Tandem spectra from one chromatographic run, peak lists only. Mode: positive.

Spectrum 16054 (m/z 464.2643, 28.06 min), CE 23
| m/z | rel. int. |
|---|---|
| 233.3502 | 100 |
| 110.8072 | 98 |
| 70.4244 | 96 |
| 221.0667 | 84 |
| 54.7759 | 82 |
| 119.2708 | 80 |
| 66.8741 | 80 |
| 78.5784 | 79 |
| 109.9109 | 78 |
| 299.4739 | 77 |
| 50.7826 | 74 |
| 68.3774 | 74 |
| 77.1868 | 73 |

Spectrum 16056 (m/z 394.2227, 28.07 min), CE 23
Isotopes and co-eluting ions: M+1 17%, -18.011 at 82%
| m/z | rel. int. |
|---|---|
| 202.0891 | 100 |
| 88.9782 | 55 |
| 63.9889 | 55 |
| 96.9540 | 50 |
| 89.0959 | 47 |
| 105.9277 | 44 |
| 90.9213 | 42 |

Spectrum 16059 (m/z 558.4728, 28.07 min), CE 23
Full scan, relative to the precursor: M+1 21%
| m/z | rel. int. |
|---|---|
| 233.1314 | 100 |
| 219.2274 | 93 |
| 111.8588 | 92 |
| 201.7673 | 86 |

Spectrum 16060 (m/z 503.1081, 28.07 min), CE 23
| m/z | rel. int. |
|---|---|
| 299.0619 | 100 |
| 359.0285 | 59 |
| 202.0658 | 59 |
| 415.0371 | 51 |
| 281.0503 | 39 |
| 167.0550 | 38 |
| 63.9909 | 33 |
| 63.9441 | 32 |
| 161.1750 | 30 |
| 82.1146 | 29 |

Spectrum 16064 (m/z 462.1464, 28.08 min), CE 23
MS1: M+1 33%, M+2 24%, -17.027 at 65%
| m/z | rel. int. |
|---|---|
| 238.1002 | 100 |
| 235.1124 | 87 |
| 400.1685 | 86 |
| 52.0239 | 78 |
| 227.0750 | 78 |

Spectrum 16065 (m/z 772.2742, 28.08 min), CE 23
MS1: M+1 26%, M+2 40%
| m/z | rel. int. |
|---|---|
| 419.0506 | 100 |
| 239.0948 | 99 |
| 434.0267 | 94 |
| 335.2526 | 93 |
| 638.1035 | 93 |
| 707.2911 | 90 |
| 428.0125 | 89 |
| 87.9091 | 83 |
| 160.9769 | 78 |
| 100.0080 | 75 |

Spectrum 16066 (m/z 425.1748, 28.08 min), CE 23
| m/z | rel. int. |
|---|---|
| 425.1744 | 100 |
| 178.0080 | 26 |
| 154.8296 | 21 |
| 59.0255 | 21 |
| 410.0852 | 19 |
| 252.8482 | 19 |
| 67.9783 | 19 |
| 389.1271 | 18 |

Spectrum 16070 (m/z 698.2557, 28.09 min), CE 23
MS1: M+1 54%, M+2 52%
| m/z | rel. int. |
|---|---|
| 295.1038 | 100 |
| 221.0848 | 91 |
| 239.0948 | 76 |
| 80.9477 | 67 |
| 369.1220 | 62 |
| 462.2740 | 43 |
| 555.2314 | 37 |
| 547.5272 | 36 |

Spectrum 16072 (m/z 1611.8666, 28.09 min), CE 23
| m/z | rel. int. |
|---|---|
| 300.3782 | 100 |
| 1403.4429 | 100 |
| 485.0093 | 92 |
| 261.3022 | 87 |
| 840.9010 | 85 |
| 159.9084 | 78 |

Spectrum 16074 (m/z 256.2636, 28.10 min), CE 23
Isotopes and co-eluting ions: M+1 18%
| m/z | rel. int. |
|---|---|
| 256.2634 | 100 |
| 174.9476 | 1 |

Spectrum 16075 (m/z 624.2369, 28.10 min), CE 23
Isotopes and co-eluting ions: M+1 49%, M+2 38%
| m/z | rel. int. |
|---|---|
| 202.0891 | 100 |
| 295.1018 | 86 |
| 254.7999 | 56 |
| 261.2315 | 51 |

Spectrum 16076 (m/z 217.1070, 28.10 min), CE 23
| m/z | rel. int. |
|---|---|
| 217.1070 | 100 |
| 201.9192 | 25 |
| 65.0942 | 25 |
| 87.8959 | 23 |
| 204.9250 | 22 |
| 177.9776 | 22 |

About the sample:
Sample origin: Homo sapiens
Instrument: Thermo Orbitrap Exploris 240
Time: 24 hours post infection
Material: cultured fibroblast cells
Treatment: mock infection
Strain: HFF-hTERT fibroblasts
This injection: infection status: Uninfected
Project: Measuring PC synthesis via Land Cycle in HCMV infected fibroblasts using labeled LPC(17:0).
